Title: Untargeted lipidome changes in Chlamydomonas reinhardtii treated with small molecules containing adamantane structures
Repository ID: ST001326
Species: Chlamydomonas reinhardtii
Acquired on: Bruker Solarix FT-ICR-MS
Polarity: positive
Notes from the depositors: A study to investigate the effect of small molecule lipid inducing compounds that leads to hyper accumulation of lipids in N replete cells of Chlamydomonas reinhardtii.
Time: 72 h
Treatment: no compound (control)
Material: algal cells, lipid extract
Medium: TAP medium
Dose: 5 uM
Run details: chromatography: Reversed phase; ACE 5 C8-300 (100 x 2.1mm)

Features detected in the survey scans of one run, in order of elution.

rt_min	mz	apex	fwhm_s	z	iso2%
24.67	1744.362	5.0e6	5	-	-
24.67	871.161	4.1e6	10	-	-
24.67	435.843	3.4e6	3	-	-
24.67	1627.913	3.0e6	6	-	-
24.67	290.555	2.6e6	3	-	-
24.67	1610.868	1.9e6	3	1	-
24.67	887.527	1.8e6	15	1	-
24.68	1534.804	5.0e6	4	1	-
24.68	872.157	4.2e6	25	2	-
24.68	774.532	1.9e6	6	1	-
24.69	1744.586	3.8e6	4	-	-
24.70	217.885	7.4e6	4	-	-
24.70	378.279	3.3e6	4	-	-
24.70	436.786	2.9e6	31	2	-
24.71	875.480	2.8e6	34	-	-
24.72	1940.627	4.6e6	23	-	-
24.72	1533.492	2.1e6	31	-	-
24.72	875.547	2.0e6	4	-	-
24.72	887.459	1.8e6	17	1	-
24.74	174.316	4.7e6	17	-	-
24.74	174.515	3.4e6	21	-	-
24.74	581.177	3.0e6	24	3	-
24.74	174.510	1.9e6	18	-	-
24.76	872.214	8.1e6	33	-	-
24.76	290.870	4.5e6	13	-	-
24.76	174.310	2.4e6	6	-	-
24.76	873.648	2.4e6	15	-	-
24.76	436.215	1.8e6	33	2	-
24.76	218.385	1.7e6	33	-	-
24.77	1535.944	8.2e6	40	1	-
24.77	436.730	2.7e6	32	-	-
24.77	1799.975	2.2e6	13	-	-
24.78	217.906	5.2e6	21	-	-
24.78	436.320	5.0e6	7	-	-
24.78	174.515	3.6e6	15	-	-
24.78	872.803	2.5e6	21	-	-
24.78	1745.590	2.0e6	19	-	-
24.78	217.914	1.7e6	13	-	-
24.79	290.550	8.1e6	9	-	-
24.79	894.517	2.3e6	8	-	-
